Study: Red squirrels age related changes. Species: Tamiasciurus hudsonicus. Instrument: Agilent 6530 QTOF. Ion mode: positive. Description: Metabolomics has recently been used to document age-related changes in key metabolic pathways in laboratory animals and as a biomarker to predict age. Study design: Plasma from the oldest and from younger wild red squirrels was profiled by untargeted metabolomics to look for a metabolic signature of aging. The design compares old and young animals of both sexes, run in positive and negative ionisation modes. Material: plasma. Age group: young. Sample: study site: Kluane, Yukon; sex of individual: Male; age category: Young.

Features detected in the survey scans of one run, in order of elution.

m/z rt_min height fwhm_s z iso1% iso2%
143.071 10.28 5.8e3 4 - - -
175.096 10.28 5.4e3 5 1 12 -
220.137 10.29 4.8e3 6 - - -
195.102 10.32 3.6e3 7 - - -
207.159 10.38 5.5e3 5 - - -
229.141 10.39 1.9e4 5 1 15 3
207.158 10.53 3.9e3 5 - - -
229.141 10.54 1.6e4 5 1 11 -
143.960 10.54 3.7e3 79 - - -
285.131 10.56 8.3e3 4 1 15 -
245.139 10.58 4.6e3 5 - - -
227.126 10.65 5.2e3 6 1 15 -
497.142 10.72 4.9e3 5 1 30 10
299.130 10.72 4.2e3 5 1 21 -
267.127 10.74 3.1e3 5 - - -
186.149 10.75 6.4e3 5 1 21 -
250.147 10.75 3.7e3 5 - - -
184.992 10.75 3.3e3 17 - - -
569.316 10.80 8.6e3 4 1 29 8
564.360 10.80 4.5e3 4 1 28 -
296.154 10.80 3.4e3 4 - - -
233.080 10.81 7.2e3 5 - - -
547.334 10.81 3.7e3 4 1 26 -
184.994 10.82 3.3e3 9 - - -
179.105 10.83 8.8e3 5 1 14 -
83.050 10.83 3.5e3 6 - - -
285.098 10.83 3.1e3 4 - - -
285.094 10.83 3.3e3 8 - - -
171.149 10.85 4.0e3 5 - - -
315.146 10.87 5.2e3 5 1 19 -
247.095 10.88 6.4e3 5 1 16 -
337.128 10.88 5.2e3 6 1 19 -
237.113 10.88 3.3e3 8 - - -
125.542 10.93 5.4e3 7 - - -
227.062 10.95 1.3e4 7 1 14 -
208.087 10.95 8.1e3 4 - - -
268.087 10.95 7.3e3 7 1 17 -
245.097 10.95 5.4e3 6 - - -
233.077 10.96 1.4e4 5 1 12 -
625.250 10.96 1.1e4 4 1 34 17
97.102 10.96 1.0e4 6 1 9 -
203.128 10.96 9.9e3 5 1 13 -
431.137 10.96 9.5e3 5 1 25 27
401.178 10.96 7.4e3 4 1 23 -
430.130 10.96 7.2e3 4 - - -
135.077 10.96 5.4e3 5 - - -
143.107 10.96 4.8e3 6 1 12 -
399.187 10.96 4.1e3 5 1 41 -
180.035 10.96 4.0e3 7 - - -
107.086 10.96 3.9e3 5 - - -
206.139 10.97 1.7e4 6 1 12 -
134.548 10.97 1.6e4 7 1 3 -
284.058 10.97 1.2e4 6 1 15 24
153.091 10.97 7.6e3 6 1 10 -
283.052 10.97 6.9e3 6 - - -
829.321 10.97 4.6e3 4 1 42 20
126.097 10.97 3.8e3 5 - - -
246.022 11.05 4.1e3 6 1 20 -
189.023 11.05 3.4e3 6 - - -
189.022 11.07 3.1e3 6 - - -
215.128 11.12 3.6e3 5 - - -
255.122 11.13 6.7e3 5 - - -
218.139 11.13 4.2e3 7 - - -
251.126 11.13 3.0e3 5 - - -
201.112 11.14 8.7e3 8 1 16 -
253.632 11.20 3.3e3 4 - - -
383.168 11.23 4.8e3 5 1 21 -
169.122 11.24 4.3e3 3 - - -
209.095 11.25 6.5e3 6 - - -
195.100 11.26 1.4e4 9 - - -
227.126 11.27 2.1e4 9 1 13 -
184.992 11.28 3.4e3 23 - - -
526.235 11.28 1.1e4 4 1 31 10
155.107 11.28 9.2e3 9 1 16 -
230.097 11.29 1.4e4 5 1 14 8
275.165 11.29 8.6e3 5 1 19 -
229.158 11.29 4.2e3 5 - - -
109.101 11.30 3.0e3 8 - - -
217.048 11.32 1.4e4 5 - - -
318.167 11.32 3.5e3 4 - - -
163.040 11.33 7.1e3 5 1 14 -
613.341 11.33 4.9e3 4 1 32 9
302.196 11.38 6.6e3 5 1 18 -
184.994 11.40 3.7e3 9 - - -
548.315 11.49 5.2e3 5 1 37 14
229.141 11.50 6.2e3 5 1 15 -
184.990 11.51 3.6e3 8 - - -
239.128 11.57 4.0e3 5 - - -
157.122 11.58 1.8e4 5 1 13 -
139.112 11.58 1.6e4 5 1 11 -
267.122 11.58 9.1e3 5 1 17 13
209.117 11.58 7.3e3 6 1 19 -
121.098 11.59 3.3e3 4 - - -
422.255 11.63 7.9e3 5 1 31 -
315.197 11.66 3.1e3 4 1 25 -
369.153 11.71 6.8e3 6 1 23 -
311.150 11.72 3.3e3 6 - - -
449.180 11.73 3.5e3 5 1 23 -
267.122 11.73 1.5e4 5 1 15 -
211.095 11.73 9.9e3 7 1 12 -
171.102 11.73 4.9e3 5 - - -
209.118 11.73 4.8e3 6 1 17 -
227.128 11.74 4.1e3 6 - - -
340.180 11.79 3.8e3 4 - - -
143.960 11.80 4.7e3 65 - - -
191.084 11.86 9.1e3 5 1 15 -
213.067 11.86 5.0e3 6 - - -
190.086 11.87 5.1e3 5 - - -
212.070 11.87 3.1e3 4 - - -
143.107 11.92 3.6e3 6 - - -
230.097 11.92 3.3e3 5 - - -
183.099 11.93 5.9e3 7 - - -
125.096 11.93 3.0e3 6 - - -
406.260 11.94 9.7e3 5 1 27 -
253.109 11.95 3.8e3 3 - - -
369.154 11.95 3.6e3 5 1 20 -
230.175 11.97 6.3e3 5 1 20 -
184.992 12.01 4.0e3 33 - - -
267.125 12.03 4.8e3 5 - - -
273.654 12.04 1.7e4 5 2 35 -
361.141 12.04 1.0e4 5 - - -
227.128 12.09 3.1e3 11 - - -
177.055 12.12 4.4e3 6 - - -
341.140 12.16 3.3e3 5 - - -
362.193 12.23 3.4e3 4 2 30 -
184.992 12.25 4.4e3 29 - - -
253.142 12.27 5.4e3 6 1 21 -
209.117 12.30 1.5e4 6 1 12 -
151.076 12.30 8.3e3 11 1 13 -
227.129 12.31 6.8e3 5 - - -
301.120 12.31 3.1e3 7 1 22 -
165.092 12.33 6.6e3 5 1 14 -
334.222 12.33 4.6e3 6 - - -
137.096 12.33 4.3e3 5 1 15 -
201.112 12.33 4.0e3 6 - - -
183.102 12.34 1.3e4 5 1 12 8
184.990 12.37 4.1e3 4 - - -
197.116 12.39 4.1e3 7 - - -
238.142 12.44 5.5e3 5 - - -
319.118 12.45 4.4e3 5 - - -
198.149 12.45 3.3e3 5 - - -
126.549 12.45 3.2e3 5 - - -
216.159 12.45 3.0e3 5 1 26 -
188.165 12.46 8.1e3 6 1 11 -
155.107 12.47 1.6e4 6 1 11 -
173.118 12.47 4.2e3 5 - - -
520.248 12.54 3.9e3 5 1 40 -
369.153 12.63 1.6e4 6 1 23 -
135.116 12.63 5.2e3 5 - - -
193.064 12.63 4.1e3 6 - - -
265.062 12.69 3.4e3 5 - - -
149.003 12.74 3.1e3 165 - - -
363.229 12.83 4.9e3 5 - - -
530.306 12.84 5.1e3 6 1 36 -
386.209 12.85 3.7e3 5 1 31 -
107.029 12.86 3.5e3 563 - - -
175.112 12.87 8.6e3 5 1 15 -
253.142 12.89 3.6e3 6 1 16 -
157.122 12.99 6.6e3 6 1 14 -
197.116 13.00 4.9e3 6 - - -
139.112 13.01 6.1e3 5 1 13 -
564.310 13.02 3.0e3 5 1 26 13
414.156 13.03 3.6e3 5 1 29 -
209.117 13.03 3.4e3 7 - - -
331.154 13.04 4.5e3 6 - - -
309.171 13.05 4.8e3 5 1 14 -
166.087 13.08 6.4e3 5 - - -
253.178 13.10 4.5e3 8 1 15 -
207.136 13.17 6.2e3 5 1 18 -
199.134 13.17 3.4e3 6 - - -
175.148 13.18 4.0e3 5 1 15 -
401.205 13.18 4.0e3 5 1 28 14
253.175 13.18 3.7e3 5 - - -
355.139 13.18 3.2e3 3 1 22 -
409.184 13.19 1.9e4 5 1 22 7
185.118 13.19 1.1e4 5 1 14 -
193.159 13.19 7.1e3 5 - - -
375.215 13.19 3.7e3 5 - - -
315.137 13.19 3.3e3 4 - - -
450.228 13.19 3.1e3 5 - - -
314.233 13.19 7.8e3 5 - - -
273.654 13.30 3.6e3 5 - - -
166.087 13.32 1.1e4 5 - - -
184.993 13.32 4.0e3 5 - - -
230.097 13.32 3.1e3 5 - - -
181.122 13.35 4.0e3 6 - - -
203.104 13.36 3.4e3 6 - - -
399.164 13.39 5.0e3 5 1 25 8
422.129 13.44 1.7e4 5 2 55 -
423.123 13.45 9.4e3 5 2 42 -
190.126 13.48 1.2e4 5 1 20 8
226.106 13.49 3.1e3 4 - - -
389.230 13.58 3.6e3 6 - - -
97.969 13.59 5.7e3 161 - - -
383.185 13.59 3.5e3 6 - - -
361.203 13.60 1.1e4 5 1 25 9
308.222 13.60 7.4e3 8 - - -
273.655 13.65 3.9e3 5 2 39 -
236.072 13.69 8.9e3 5 - - -
214.090 13.69 6.9e3 5 - - -
